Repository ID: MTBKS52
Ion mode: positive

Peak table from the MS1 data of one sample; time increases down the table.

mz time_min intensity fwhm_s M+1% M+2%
559.503 17.11 2.5e1 10 - -
585.620 17.11 1.3e1 5 - -
624.647 17.12 4.6e1 6 - -
688.685 17.12 3.5e1 5 - -
651.648 17.12 3.3e1 3 - -
537.513 17.12 2.9e1 4 - -
217.110 17.12 2.7e1 7 - -
573.510 17.12 2.2e1 5 - -
486.512 17.12 1.4e1 3 - -
435.381 17.12 9.1e0 5 - -
583.598 17.12 2.8e1 5 - -
493.460 17.12 1.9e1 5 - -
273.176 17.13 4.1e1 3 - -
672.648 17.13 3.7e1 11 - -
665.673 17.13 3.5e1 4 - -
571.490 17.13 3.2e1 6 - -
617.591 17.13 2.6e1 4 - -
511.496 17.13 2.2e1 5 - -
591.561 17.14 4.4e1 20 - -
553.544 17.14 4.3e1 3 - -
614.546 17.14 4.1e1 5 - -
574.533 17.14 3.6e1 6 - -
657.609 17.14 2.6e1 5 - -
520.483 17.14 2.5e1 16 - -
107.970 17.14 1.6e1 7 - -
575.524 17.15 4.2e1 7 - -
647.615 17.15 3.5e1 3 - -
664.468 17.15 3.1e1 5 - -
546.502 17.15 2.9e1 13 - -
570.475 17.15 2.7e1 6 - -
519.469 17.15 2.6e1 4 - -
623.624 17.16 4.1e1 12 - -
570.590 17.16 3.7e1 4 - -
535.507 17.16 2.6e1 5 - -
629.558 17.16 2.3e1 5 - -
703.689 17.16 2.0e1 4 - -
129.989 17.16 1.9e1 4 - -
696.655 17.16 1.9e1 6 - -
111.019 17.16 1.4e1 7 - -
236.976 17.16 1.1e1 9 - -
579.562 17.17 4.1e1 10 - -
603.558 17.17 3.8e1 8 - -
619.584 17.17 3.6e1 5 - -
678.697 17.17 3.6e1 4 - -
704.710 17.17 3.1e1 5 - -
441.305 17.17 3.1e1 7 - -
503.435 17.17 2.0e1 8 - -
229.144 17.17 1.3e1 3 - -
560.510 17.17 3.8e1 5 - -
537.519 17.17 2.9e1 4 - -
685.213 17.17 2.4e1 8 - -
517.439 17.17 2.3e1 4 - -
726.685 17.17 2.1e1 5 67 -
524.511 17.18 4.1e1 7 - -
567.552 17.18 3.9e1 5 - -
419.327 17.18 3.4e1 4 - -
487.370 17.18 3.1e1 3 - -
523.497 17.18 3.0e1 5 - -
675.665 17.18 3.0e1 7 - -
521.476 17.18 2.5e1 10 - -
712.234 17.18 1.7e1 5 - -
600.557 17.19 4.0e1 7 - -
613.547 17.19 3.1e1 7 - -
533.486 17.19 2.9e1 7 - -
466.440 17.19 1.8e1 5 - -
479.438 17.19 1.6e1 6 - -
585.609 17.19 1.2e1 4 - -
696.765 17.19 1.1e1 6 - -
677.661 17.20 3.5e1 7 - -
702.680 17.20 3.3e1 10 - -
509.488 17.20 2.5e1 13 - -
699.227 17.20 2.3e1 5 - -
105.958 17.20 1.3e1 7 - -
593.583 17.21 4.5e1 12 - -
621.606 17.21 4.3e1 6 - -
565.556 17.21 3.7e1 4 - -
547.487 17.21 3.5e1 5 - -
522.503 17.21 3.0e1 5 - -
756.733 17.21 1.6e1 3 - -
653.554 17.21 1.3e1 5 - -
304.968 17.21 1.0e1 6 - -
430.913 17.21 9.1e0 4 - -
581.582 17.22 4.0e1 8 - -
637.645 17.22 3.9e1 5 - -
422.377 17.22 1.7e1 3 - -
124.089 17.22 1.5e1 14 - -
392.294 17.22 1.0e1 5 - -
589.541 17.23 4.4e1 7 - -
182.197 17.23 3.9e1 4 - -
511.514 17.23 2.7e1 3 - -
505.443 17.23 2.2e1 17 - -
681.709 17.23 2.0e1 5 - -
529.467 17.23 1.9e1 4 - -
623.642 17.23 3.9e1 6 - -
668.649 17.23 3.1e1 6 - -
496.470 17.23 3.0e1 5 - -
157.087 17.23 1.4e1 4 - -
548.528 17.24 4.3e1 4 - -
689.643 17.24 3.0e1 6 - -
339.345 17.24 2.9e1 3 - -
661.646 17.24 2.7e1 4 - -
477.420 17.24 1.3e1 4 - -
575.526 17.25 4.0e1 6 - -
647.621 17.25 3.6e1 3 - -
626.579 17.25 3.6e1 4 - -
539.538 17.25 3.5e1 11 - -
226.957 17.25 3.0e1 16 - -
493.447 17.25 2.4e1 7 - -
659.635 17.25 2.3e1 7 - -
684.654 17.25 2.2e1 4 - -
727.701 17.25 1.5e1 4 - -
408.365 17.25 1.5e1 6 - -
480.435 17.25 1.4e1 4 - -
621.622 17.26 4.1e1 3 - -
574.529 17.26 3.8e1 7 - -
586.535 17.26 3.4e1 5 - -
617.576 17.26 3.0e1 5 - -
534.506 17.26 2.8e1 3 - -
583.607 17.26 2.6e1 9 - -
517.448 17.26 2.6e1 7 - -
102.092 17.26 2.1e1 16 - -
679.670 17.26 1.9e1 5 - -
751.510 17.26 1.6e1 3 - -
476.418 17.26 1.2e1 4 - -
173.082 17.26 1.1e1 4 - -
549.517 17.27 4.1e1 8 - -
567.567 17.27 3.5e1 4 - -
656.623 17.27 3.2e1 4 - -
670.640 17.27 2.7e1 8 - -
491.430 17.27 2.1e1 4 - -
495.471 17.27 1.7e1 5 - -
562.539 17.28 4.2e1 3 - -
726.649 17.28 1.5e1 6 - -
453.414 17.28 7.1e0 4 - -
678.677 17.28 4.5e1 3 - -
524.519 17.28 3.8e1 11 - -
273.177 17.28 3.6e1 5 - -
413.282 17.28 3.3e1 4 - -
547.497 17.28 3.3e1 4 - -
671.638 17.28 2.0e1 6 - -
616.578 17.29 4.4e1 6 - -
136.024 17.29 3.1e1 12 - -
112.089 17.29 2.1e1 12 - -
651.667 17.30 3.8e1 4 - -
571.492 17.30 2.5e1 5 - -
391.297 17.30 2.4e1 5 - -
519.477 17.30 2.4e1 5 - -
481.441 17.30 1.2e1 7 - -
561.511 17.31 4.1e1 5 - -
539.533 17.31 3.7e1 10 - -
637.652 17.31 3.4e1 7 - -
573.506 17.31 3.1e1 6 - -
728.702 17.31 2.8e1 11 - -
655.578 17.31 1.9e1 4 - -
683.635 17.31 1.9e1 9 - -
479.444 17.31 1.5e1 3 - -
774.757 17.31 1.3e1 5 - -
170.100 17.31 1.3e1 5 - -
631.595 17.32 2.9e1 8 - -
712.681 17.32 2.7e1 5 - -
217.110 17.32 2.7e1 3 - -
627.548 17.32 2.6e1 7 - -
730.700 17.32 2.5e1 10 - -
129.989 17.32 2.0e1 8 - -
748.779 17.32 1.2e1 5 - -
754.721 17.32 1.2e1 5 - -
647.628 17.33 3.5e1 2 - -
689.682 17.33 2.2e1 4 - -
660.637 17.34 4.5e1 6 - -
593.581 17.34 3.9e1 4 - -
556.582 17.34 2.9e1 10 - -
543.470 17.34 2.2e1 7 - -
742.714 17.34 2.1e1 7 - -
494.453 17.34 1.8e1 5 - -
490.432 17.34 1.4e1 6 - -
182.195 17.34 4.1e1 11 - -
587.531 17.34 3.4e1 6 - -
704.693 17.34 3.4e1 4 - -
105.959 17.34 1.1e1 7 - -
616.569 17.35 4.6e1 4 - -
600.538 17.35 3.3e1 8 - -
559.504 17.35 3.0e1 5 - -
605.576 17.36 4.1e1 10 - -
698.655 17.36 2.3e1 6 - -
406.339 17.36 1.8e1 6 - -
463.409 17.36 1.3e1 6 - -
599.533 17.37 3.2e1 4 - -
572.509 17.37 3.2e1 5 - -
659.624 17.37 2.8e1 4 - -
597.612 17.37 2.6e1 9 - -
391.303 17.37 1.5e1 5 - -
491.433 17.37 1.2e1 9 - -
149.929 17.37 8.1e0 4 - -
768.702 17.37 6.1e0 5 - -
621.602 17.38 4.3e1 3 - -
563.532 17.38 3.5e1 6 - -
663.658 17.38 3.5e1 5 - -
339.342 17.38 2.5e1 3 - -
692.681 17.39 3.9e1 7 - -
615.560 17.39 3.3e1 11 - -
